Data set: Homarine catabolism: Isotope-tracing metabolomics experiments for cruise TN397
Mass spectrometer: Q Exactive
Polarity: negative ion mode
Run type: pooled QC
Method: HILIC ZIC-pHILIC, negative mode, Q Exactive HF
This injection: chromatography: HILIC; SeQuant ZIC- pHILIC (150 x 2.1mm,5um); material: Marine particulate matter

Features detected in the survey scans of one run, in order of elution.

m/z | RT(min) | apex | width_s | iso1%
194.8035 | 9.36 | 3.8e4 | 42 | -
76.9868 | 9.38 | 1.3e5 | 7 | -
99.0188 | 9.38 | 1.0e5 | 19 | -
76.0028 | 9.38 | 4.1e4 | 8 | -
94.0036 | 9.38 | 3.9e4 | 10 | -
61.0012 | 9.39 | 1.6e5 | 9 | -
259.1301 | 9.39 | 4.4e4 | 28 | -
142.9719 | 9.41 | 2.5e5 | 15 | -
61.0271 | 9.42 | 4.5e4 | 34 | -
94.9239 | 9.44 | 3.6e5 | 9 | -
87.9715 | 9.44 | 3.0e5 | 20 | -
108.9008 | 9.50 | 4.1e4 | 44 | -
61.0166 | 9.52 | 3.4e5 | 5 | -
61.0174 | 9.52 | 2.2e5 | 6 | -
97.0183 | 9.52 | 4.4e4 | 8 | -
94.9239 | 9.55 | 3.5e5 | 10 | -
108.0556 | 9.55 | 3.9e4 | 14 | -
152.9950 | 9.56 | 2.4e5 | 12 | -
61.0016 | 9.56 | 1.2e5 | 6 | -
87.0440 | 9.59 | 1.1e5 | 33 | -
114.0549 | 9.59 | 1.0e5 | 13 | -
140.9749 | 9.61 | 3.8e5 | 21 | -
110.9249 | 9.62 | 9.8e4 | 41 | -
104.0243 | 9.64 | 6.1e4 | 12 | -
67.0289 | 9.64 | 5.3e4 | 24 | -
186.0434 | 9.64 | 5.0e4 | 5 | -
225.0891 | 9.64 | 4.2e4 | 9 | -
202.0730 | 9.64 | 4.2e4 | 15 | -
116.0010 | 9.64 | 3.8e4 | 15 | -
156.9969 | 9.65 | 7.1e4 | 66 | -
89.9685 | 9.70 | 3.0e5 | 20 | -
99.0187 | 9.70 | 5.8e4 | 6 | -
94.9239 | 9.72 | 3.4e5 | 8 | -
318.0613 | 9.73 | 6.4e4 | 12 | -
282.0845 | 9.73 | 6.0e4 | 12 | -
187.0970 | 9.76 | 6.7e4 | 11 | -
99.0187 | 9.84 | 7.9e4 | 5 | -
96.9210 | 9.84 | 7.6e4 | 28 | -
195.0439 | 9.86 | 4.6e4 | 8 | -
414.1632 | 9.90 | 7.0e4 | 15 | -
74.9390 | 9.92 | 4.1e5 | 34 | -
450.1401 | 9.92 | 1.5e5 | 16 | 25
128.8911 | 9.95 | 2.5e5 | 78 | -
198.0780 | 9.95 | 6.7e4 | 14 | -
99.0188 | 9.95 | 6.4e4 | 9 | -
160.0508 | 9.95 | 4.4e4 | 65 | -
94.9239 | 9.97 | 3.3e5 | 14 | -
105.0182 | 9.97 | 7.9e4 | 13 | -
74.9390 | 9.98 | 4.3e5 | 4 | -
162.0956 | 9.98 | 3.2e5 | 13 | -
149.0447 | 10.01 | 7.3e4 | 14 | -
143.0453 | 10.01 | 4.6e4 | 14 | -
61.0024 | 10.03 | 3.9e4 | 7 | -
289.0698 | 10.04 | 3.1e5 | 13 | 10
76.9869 | 10.04 | 1.3e5 | 4 | -
202.0403 | 10.04 | 8.5e4 | 11 | -
141.0660 | 10.06 | 9.3e4 | 10 | -
155.0107 | 10.07 | 9.2e4 | 12 | -
204.0373 | 10.07 | 5.4e4 | 11 | -
112.0142 | 10.07 | 4.5e4 | 52 | -
168.0604 | 10.07 | 3.9e4 | 14 | -
166.0634 | 10.11 | 8.8e4 | 12 | -
480.9091 | 10.12 | 4.9e4 | 30 | -
167.0125 | 10.14 | 2.9e5 | 20 | -
187.0610 | 10.18 | 6.8e4 | 15 | -
96.9209 | 10.20 | 7.4e4 | 9 | -
730.0034 | 10.20 | 4.1e4 | 8 | -
92.0243 | 10.21 | 2.9e5 | 23 | -
61.0170 | 10.21 | 2.3e5 | 13 | -
97.0186 | 10.21 | 5.1e4 | 6 | -
96.9208 | 10.26 | 5.5e4 | 4 | -
498.3253 | 10.27 | 4.2e4 | 33 | -
327.1201 | 10.29 | 8.3e4 | 10 | -
838.6725 | 10.29 | 5.0e4 | 6 | -
128.8911 | 10.34 | 3.4e5 | 25 | -
99.0188 | 10.34 | 6.2e4 | 13 | -
543.4931 | 10.34 | 5.5e4 | 30 | -
196.0741 | 10.34 | 4.3e4 | 13 | -
186.0434 | 10.34 | 3.9e4 | 9 | -
594.4997 | 10.38 | 4.7e4 | 17 | -
245.1143 | 10.38 | 3.8e4 | 12 | -
122.0349 | 10.40 | 1.3e5 | 32 | -
838.0063 | 10.40 | 8.1e4 | 13 | -
466.9837 | 10.41 | 7.6e4 | 32 | -
178.9490 | 10.43 | 4.4e4 | 24 | -
61.0166 | 10.46 | 2.1e5 | 6 | -
354.9861 | 10.46 | 1.7e5 | 38 | -
96.9183 | 10.46 | 7.3e4 | 8 | -
785.0039 | 10.46 | 4.2e4 | 29 | -
61.0175 | 10.47 | 1.0e5 | 8 | -
127.0503 | 10.47 | 6.4e4 | 12 | -
167.0203 | 10.49 | 2.2e5 | 13 | -
624.9948 | 10.49 | 6.8e4 | 29 | -
837.3416 | 10.49 | 6.6e4 | 18 | -
149.0448 | 10.49 | 5.4e4 | 9 | -
694.0022 | 10.49 | 4.9e4 | 20 | -
839.0041 | 10.49 | 4.4e4 | 17 | -
836.6749 | 10.49 | 4.1e4 | 33 | -
380.4892 | 10.49 | 3.7e4 | 13 | -
329.4830 | 10.50 | 1.9e5 | 27 | -
